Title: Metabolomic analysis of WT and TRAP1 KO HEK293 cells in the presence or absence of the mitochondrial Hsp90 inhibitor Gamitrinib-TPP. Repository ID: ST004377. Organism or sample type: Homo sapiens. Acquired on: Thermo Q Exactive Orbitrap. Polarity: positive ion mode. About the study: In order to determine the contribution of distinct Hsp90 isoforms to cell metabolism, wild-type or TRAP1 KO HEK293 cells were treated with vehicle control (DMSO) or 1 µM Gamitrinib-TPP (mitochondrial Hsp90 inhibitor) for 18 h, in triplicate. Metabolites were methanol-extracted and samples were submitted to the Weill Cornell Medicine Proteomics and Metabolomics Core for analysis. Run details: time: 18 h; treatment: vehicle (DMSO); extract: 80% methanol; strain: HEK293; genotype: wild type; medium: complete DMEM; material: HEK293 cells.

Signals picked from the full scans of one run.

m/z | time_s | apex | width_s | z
652.053 | 758 | 1.3e5 | 8 | 1
411.161 | 758 | 3.1e4 | 10 | -
646.045 | 758 | 2.9e4 | 10 | -
501.111 | 758 | 2.2e4 | 9 | -
247.094 | 759 | 1.0e5 | 13 | -
353.984 | 759 | 8.3e4 | 8 | -
164.930 | 759 | 5.0e4 | 8 | -
381.150 | 759 | 3.8e4 | 11 | -
438.172 | 759 | 3.4e4 | 27 | -
521.099 | 759 | 2.1e4 | 6 | -
113.046 | 759 | 2.1e4 | 26 | -
193.143 | 759 | 1.9e4 | 386 | -
126.022 | 761 | 1.7e5 | 5 | -
206.055 | 761 | 1.5e5 | 8 | -
162.112 | 761 | 1.1e5 | 5 | -
332.002 | 761 | 8.7e4 | 6 | -
330.073 | 761 | 6.8e4 | 55 | -
379.128 | 761 | 5.6e4 | 13 | -
133.061 | 761 | 5.0e4 | 8 | -
150.065 | 761 | 4.8e4 | 9 | -
304.032 | 761 | 4.6e4 | 5 | -
104.107 | 761 | 4.2e4 | 9 | -
146.118 | 761 | 3.3e4 | 19 | -
182.081 | 761 | 3.1e4 | 34 | -
728.048 | 761 | 3.0e4 | 6 | -
204.123 | 761 | 2.9e4 | 75 | -
268.103 | 761 | 2.2e4 | 16 | -
146.092 | 761 | 2.1e4 | 118 | -
706.065 | 762 | 1.2e5 | 9 | 1
500.120 | 762 | 3.9e4 | 14 | -
141.102 | 762 | 2.0e4 | 380 | -
144.066 | 763 | 2.2e5 | 10 | -
243.074 | 763 | 1.8e5 | 16 | -
168.066 | 763 | 1.6e5 | 9 | -
126.055 | 763 | 1.2e5 | 25 | -
233.042 | 763 | 8.0e4 | 15 | -
469.106 | 763 | 4.1e4 | 13 | -
394.128 | 763 | 3.6e4 | 15 | -
127.039 | 763 | 2.2e4 | 20 | -
255.024 | 763 | 2.0e4 | 8 | -
